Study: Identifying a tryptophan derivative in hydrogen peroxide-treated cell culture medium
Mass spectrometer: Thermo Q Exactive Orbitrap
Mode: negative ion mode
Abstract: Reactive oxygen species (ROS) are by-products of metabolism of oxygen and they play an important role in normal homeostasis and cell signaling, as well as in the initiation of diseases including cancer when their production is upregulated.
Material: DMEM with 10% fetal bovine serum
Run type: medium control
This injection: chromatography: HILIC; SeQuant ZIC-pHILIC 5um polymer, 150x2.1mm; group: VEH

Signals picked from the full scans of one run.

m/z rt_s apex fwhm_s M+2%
427.1256 690 1.2e6 12 2
280.0357 690 1.1e6 12 -
365.1250 690 4.1e5 11 -
548.1921 690 2.8e5 12 -
178.0535 691 1.8e6 11 10
176.0467 691 6.2e5 11 -
174.0400 691 4.0e5 11 -
177.0501 691 3.4e5 11 -
175.0434 691 2.7e5 11 -
136.0425 699 1.8e7 14 -
137.0395 699 8.7e6 14 -
134.0359 699 6.8e6 14 -
133.0325 699 3.5e6 14 -
91.0493 699 1.2e6 14 -
132.0292 701 5.3e6 14 -
135.0392 701 3.1e6 14 -
92.0464 701 5.2e5 14 -
89.0426 701 3.5e5 14 -
90.0460 701 3.3e5 14 -
119.0160 701 2.6e5 13 -
171.0055 704 6.3e6 13 1
214.0480 704 4.6e6 13 1
74.0236 705 2.4e6 12 -
116.0455 708 5.1e5 13 -
104.0342 710 8.2e6 13 23
108.0413 710 9.0e5 11 -
278.0005 711 5.0e5 12 6
273.0381 712 4.0e6 10 1
109.0396 712 2.6e5 17 -
83.0240 712 2.4e5 32 -
326.0389 714 2.3e5 11 -
210.0280 715 1.7e6 12 1
609.0863 715 8.3e5 11 12
313.0445 715 3.1e5 10 -
304.0387 715 2.5e5 14 -
107.0352 717 7.1e5 18 -
258.0384 721 4.6e5 12 -
152.0457 722 3.4e6 12 -
121.0317 722 1.5e6 11 -
150.0391 722 1.1e6 12 -
147.0290 722 7.7e5 14 -
117.0183 722 5.1e5 14 -
119.0250 722 4.8e5 11 -
148.0324 722 3.3e5 11 -
149.0357 722 2.9e5 12 -
118.0217 722 2.2e5 11 -
168.9899 726 4.3e5 14 -
341.1092 726 3.4e5 14 -
95.9791 729 3.0e5 171 -
112.0393 733 5.2e5 29 2
115.0431 733 3.6e5 16 -
190.0173 733 3.4e5 29 -
208.9341 733 3.1e5 40 -
194.0244 733 2.5e5 27 5
172.9571 736 2.7e6 43 6
154.9465 736 4.3e5 43 -
232.9245 736 3.3e5 39 -
173.9567 736 2.4e5 43 -
76.9689 741 2.8e5 231 -
148.0234 745 1.1e6 12 -
105.0367 745 1.0e6 12 -
145.0133 745 3.7e5 12 -
146.0167 745 3.0e5 12 -
104.0334 745 2.6e5 11 -
150.0301 747 3.6e6 12 -
147.0201 747 2.9e5 12 -
235.9534 755 3.5e5 44 -
103.0026 756 4.0e5 12 -
333.0594 760 9.1e6 12 2
355.0415 760 3.4e5 12 -
100.9845 769 5.1e5 184 -
136.9972 770 2.4e5 10 -
136.0232 771 3.7e6 14 -
119.0160 771 1.6e6 12 -
117.0093 771 5.5e5 12 -
116.0060 771 2.7e5 12 -
118.0127 771 2.4e5 12 -
137.0265 773 2.4e7 14 1
135.0199 773 8.5e6 14 -
133.0133 773 6.6e6 14 -
134.0166 773 4.2e6 14 -
115.0026 773 4.1e5 12 -
208.0836 782 2.3e5 11 -
215.0323 786 1.8e6 12 32
568.0590 786 9.0e5 11 4
565.0492 786 2.5e5 12 -
566.0526 786 2.5e5 11 -
567.0558 786 2.2e5 12 -
179.0553 788 1.4e7 14 1
359.1198 788 1.1e6 12 2
283.0299 788 6.1e5 11 3
361.0075 788 6.0e5 10 -
201.0375 788 5.1e5 17 -
367.1056 788 5.1e5 8 -
161.0447 788 4.6e5 14 -
277.0331 789 2.5e5 11 -
242.0516 791 3.2e5 15 -
193.0645 792 1.1e6 14 -
189.0511 792 5.3e5 14 -
191.0577 792 3.8e5 8 -
178.0454 809 3.1e5 13 -
179.0488 810 2.0e6 13 1
136.0426 810 9.6e5 13 -
177.0420 810 6.5e5 14 -
175.0353 810 4.4e5 14 -
430.0979 810 4.0e5 14 19
176.0387 810 3.4e5 14 -
134.0359 810 3.3e5 14 -
259.0225 810 2.9e5 15 -
132.0292 810 2.5e5 14 -
434.1050 812 3.2e5 13 7
96.9684 827 1.7e6 89 -
78.9580 828 2.4e5 83 -
106.0400 832 1.9e6 46 2
107.0352 832 6.6e5 45 -
343.0835 835 4.3e5 12 3
174.9463 835 2.7e5 56 -
270.9255 839 3.6e5 10 -
109.0397 841 2.6e5 45 -
310.5875 848 2.3e5 12 -
621.1796 850 3.7e6 13 6
310.0856 850 2.3e6 13 -
619.1729 850 2.1e6 12 -
309.0822 850 1.3e6 12 -
616.1630 850 1.0e6 12 -
617.1664 850 9.2e5 12 -
307.5773 850 7.2e5 12 -
308.0790 850 6.6e5 12 -
618.1701 850 6.4e5 12 -
308.5806 850 4.6e5 12 -
614.1565 850 2.6e5 12 -
615.1599 850 2.2e5 12 -
252.9147 862 3.8e5 15 -
270.9254 864 6.9e5 11 -
348.9030 864 2.3e5 11 14
88.9870 867 6.8e5 11 1
96.9760 871 5.2e5 11 -
216.9089 875 1.3e6 23 -
96.9588 876 6.6e7 16 5
194.9267 876 2.9e7 17 9
118.9410 876 8.5e5 27 -
97.9583 876 5.0e5 15 -
195.9262 876 4.5e5 15 -
176.9162 876 3.6e5 15 -
314.8771 876 2.9e5 15 -
254.8942 876 2.7e5 16 -
96.9416 879 7.4e5 16 -
96.9755 879 3.9e5 5 -
174.9367 887 1.2e6 32 -
177.0218 887 3.7e5 10 3
96.9420 887 2.3e5 12 -
270.9254 889 6.9e5 16 -
252.9147 889 2.9e5 13 -
309.0779 931 2.7e5 12 4
106.0400 979 6.7e5 17 2
107.0352 979 2.4e5 17 -
194.9053 1028 3.9e5 86 -
107.0352 1054 2.9e5 26 -
106.0400 1056 9.5e5 26 -
194.9053 1085 5.3e5 37 -
116.9275 1085 4.9e5 37 -
74.9927 1104 2.6e5 580 -
112.9362 1110 3.5e5 12 -
106.0400 1123 6.7e5 47 -
107.0352 1123 2.2e5 28 -
145.0973 1141 6.4e5 26 -
172.9572 1146 1.6e6 494 -
153.1116 1146 2.5e5 26 -
235.9534 1147 2.8e5 446 -
154.9465 1147 2.7e5 463 -
173.1036 1203 8.4e5 27 -
183.1120 1205 1.1e6 25 -
106.0400 1222 7.1e5 36 1
107.0352 1222 2.2e5 35 -
90.9703 1324 8.1e5 576 -
106.0400 1364 5.7e5 29 -
106.0399 1415 5.5e5 22 -
156.9075 1429 2.6e5 24 28
94.9918 1449 1.0e6 215 -
146.9650 1451 2.5e5 60 -
156.9422 1460 3.0e5 257 -
228.8698 1470 4.8e5 12 -
167.9599 1470 4.2e5 39 -
344.8774 1470 2.2e5 35 -
100.0005 1472 1.0e6 10 -
162.9974 1472 7.9e5 19 -
162.9218 1472 6.7e5 10 -
100.9660 1472 3.8e5 26 -
101.0033 1472 3.1e5 14 -
294.8111 1472 2.9e5 28 -
188.8912 1472 2.8e5 28 -
273.9251 1472 2.7e5 34 -
185.9706 1472 2.6e5 41 -
441.8900 1472 2.4e5 21 -
228.9951 1474 6.1e5 14 -
246.9422 1474 3.1e5 30 -
400.7242 1474 2.6e5 28 -
228.8677 1476 5.4e5 27 -
666.2824 1476 2.9e5 22 -
696.7818 1476 2.7e5 18 -
683.8167 1476 2.6e5 25 -
96.9872 1478 2.5e6 21 -
145.9826 1478 1.2e6 35 -
621.8162 1478 6.1e5 25 -
601.8074 1478 5.3e5 17 -
493.8694 1478 4.9e5 27 -
908.7114 1478 4.4e5 21 -
652.7912 1478 4.2e5 28 -
190.9543 1478 3.6e5 33 -
354.8928 1478 3.1e5 27 -
674.7983 1478 2.7e5 22 -
633.2961 1478 2.4e5 22 -
767.4148 1478 2.3e5 19 -
156.9542 1478 2.2e5 23 -
122.9911 1478 2.2e5 36 -
707.7724 1478 2.2e5 24 -
162.9591 1480 8.4e7 37 1
228.9315 1480 7.9e7 33 1
400.8680 1480 5.5e7 27 2
294.9036 1480 4.8e7 32 1
334.8963 1480 4.0e7 32 8
188.9386 1480 3.9e7 37 1
100.9845 1480 3.6e7 44 1
347.8858 1480 2.9e7 26 -
367.8821 1480 2.1e7 26 -
122.9665 1480 2.1e7 42 -
166.9564 1480 1.9e7 41 -
144.9744 1480 1.8e7 32 -
268.9243 1480 1.4e7 33 -
440.8607 1480 1.4e7 31 2
506.8327 1480 1.1e7 27 3
184.9672 1480 1.1e7 46 -
612.7977 1480 9.5e6 26 3
206.9493 1480 7.7e6 37 -
272.9217 1480 7.4e6 35 -
484.8509 1480 5.7e6 26 -
378.8862 1480 5.5e6 30 2
312.9143 1480 4.9e6 34 -
80.0106 1480 4.4e6 42 -
546.8257 1480 4.3e6 26 4
389.8774 1480 4.0e6 25 -
824.7280 1480 3.7e6 25 5
314.9000 1480 3.3e6 27 -
431.8684 1480 2.7e6 25 -
462.8690 1480 2.5e6 26 -
453.8506 1480 1.9e6 26 -
401.3699 1480 1.8e6 26 -
368.3839 1480 1.8e6 26 -
665.7805 1480 1.7e6 22 -
202.9520 1480 1.7e6 32 -
100.0005 1480 1.5e6 20 -
632.7942 1480 1.4e6 19 -
930.6935 1480 1.4e6 23 -
325.9039 1480 1.4e6 25 -
685.7764 1480 1.3e6 22 -
579.8117 1480 1.3e6 23 -
568.8338 1480 1.1e6 25 -
205.9654 1480 1.1e6 18 -
526.8293 1480 1.0e6 19 -
504.8605 1480 9.5e5 23 -
409.8866 1480 8.5e5 26 -
590.8158 1480 8.4e5 26 -
183.9833 1480 8.2e5 22 -
451.8779 1480 8.1e5 26 -
771.7459 1480 7.7e5 23 -
557.8427 1480 7.5e5 22 -
480.8536 1480 5.9e5 27 -
495.8425 1480 5.8e5 22 -
791.7405 1480 5.5e5 19 -
524.8695 1480 5.4e5 28 -
134.9721 1480 5.2e5 33 -
610.8252 1480 4.8e5 25 -
599.8338 1480 4.2e5 17 -
432.3700 1480 4.1e5 19 -
161.9753 1480 3.7e5 16 -
802.7462 1480 3.3e5 25 -
315.4017 1480 3.2e5 20 -
694.8080 1480 3.2e5 22 -
535.8608 1480 3.2e5 19 -
663.8083 1480 3.1e5 18 -
749.7636 1480 3.1e5 14 -
560.3171 1480 3.0e5 20 -
736.7996 1480 2.9e5 14 -
683.4410 1480 2.8e5 23 -
335.3980 1480 2.7e5 25 -
877.7102 1480 2.6e5 25 -
474.3612 1480 2.6e5 14 -
719.2650 1480 2.6e5 23 -
641.8252 1480 2.5e5 24 -
800.7732 1480 2.5e5 14 -
146.9787 1480 2.5e5 27 -
588.8427 1480 2.5e5 20 -
632.8079 1480 2.2e5 18 -
140.9771 1482 4.6e6 44 -
356.9042 1482 3.7e6 32 -
440.8865 1482 2.9e6 32 -
718.7629 1482 2.4e6 23 -
348.3876 1482 2.3e6 26 -
559.8153 1482 2.2e6 24 -
473.8598 1482 1.6e6 25 -
420.8776 1482 1.5e6 26 -
515.8513 1482 1.3e6 23 -
250.9396 1482 1.1e6 38 -
526.8423 1482 1.0e6 25 -
295.4053 1482 9.8e5 26 -
738.7589 1482 8.3e5 23 -
546.8513 1482 8.0e5 27 -
165.9725 1482 7.8e5 17 -
162.9965 1482 7.5e5 19 -
579.8249 1482 6.0e5 23 -
228.9936 1482 5.9e5 14 -
537.8332 1482 5.9e5 26 -
184.9693 1482 5.7e5 16 -
654.7894 1482 5.4e5 23 -
390.3790 1482 5.1e5 26 -
271.9378 1482 4.7e5 14 -
420.8650 1482 4.7e5 25 -
334.9218 1482 4.1e5 33 -
630.8344 1482 3.5e5 22 -
844.7217 1482 3.3e5 20 -
401.0145 1482 3.2e5 32 -
643.7983 1482 3.2e5 24 -
613.2996 1482 3.0e5 24 -
705.7981 1482 3.0e5 19 -
379.3882 1482 2.7e5 22 -
686.2785 1482 2.7e5 20 -
760.7543 1482 2.7e5 17 -
335.0075 1482 2.6e5 32 -
387.8785 1482 2.5e5 25 -
754.0844 1482 2.5e5 16 -
661.8344 1482 2.4e5 17 -
454.3522 1482 2.3e5 23 -
758.7797 1482 2.2e5 24 -
732.0939 1482 2.2e5 16 -
96.9872 1484 2.2e6 22 -
256.9266 1484 2.4e5 29 -
897.7060 1484 2.2e5 19 -
124.0005 1486 8.5e5 37 -
162.9207 1488 6.6e5 23 -
145.9778 1488 3.5e5 32 -
652.8165 1488 3.1e5 26 -
106.0400 1490 8.4e5 7 -
168.9608 1490 2.3e5 38 -
270.9287 1490 2.3e5 33 -
228.9945 1491 5.3e5 9 -
101.0029 1491 4.1e5 9 -
294.9960 1491 2.8e5 11 -
107.0352 1491 2.7e5 7 -
100.9665 1493 2.8e5 32 -
156.9422 1510 3.0e5 32 -
106.0399 1511 6.6e5 35 -
172.9572 1524 2.9e5 25 -
204.9127 1529 3.5e5 14 6
182.9306 1540 6.7e5 34 8
138.9405 1543 5.9e5 34 7
320.8436 1543 2.3e5 22 18
220.8868 1544 1.5e6 25 13
276.8536 1544 4.3e5 22 21
436.7741 1544 3.3e5 16 33
116.9584 1545 1.5e7 29 7
160.9484 1545 7.9e6 26 7
236.8609 1545 6.2e6 18 19
139.9745 1545 4.4e6 22 7
198.9046 1545 4.3e6 22 14
72.9686 1545 2.0e6 25 -
154.9145 1545 1.8e6 20 13
336.8177 1545 1.1e6 16 29
292.8277 1545 6.9e5 18 27
260.9056 1545 6.4e5 19 -
298.8616 1545 6.2e5 16 19
374.7736 1545 2.9e5 16 32
398.8182 1545 2.5e5 16 25
216.9154 1545 2.4e5 18 -
177.9307 1545 2.3e5 18 -
95.9846 1547 3.5e6 25 -
172.9163 1548 2.9e5 36 -
97.9827 1552 2.4e5 26 -
123.9010 1552 2.3e5 252 -
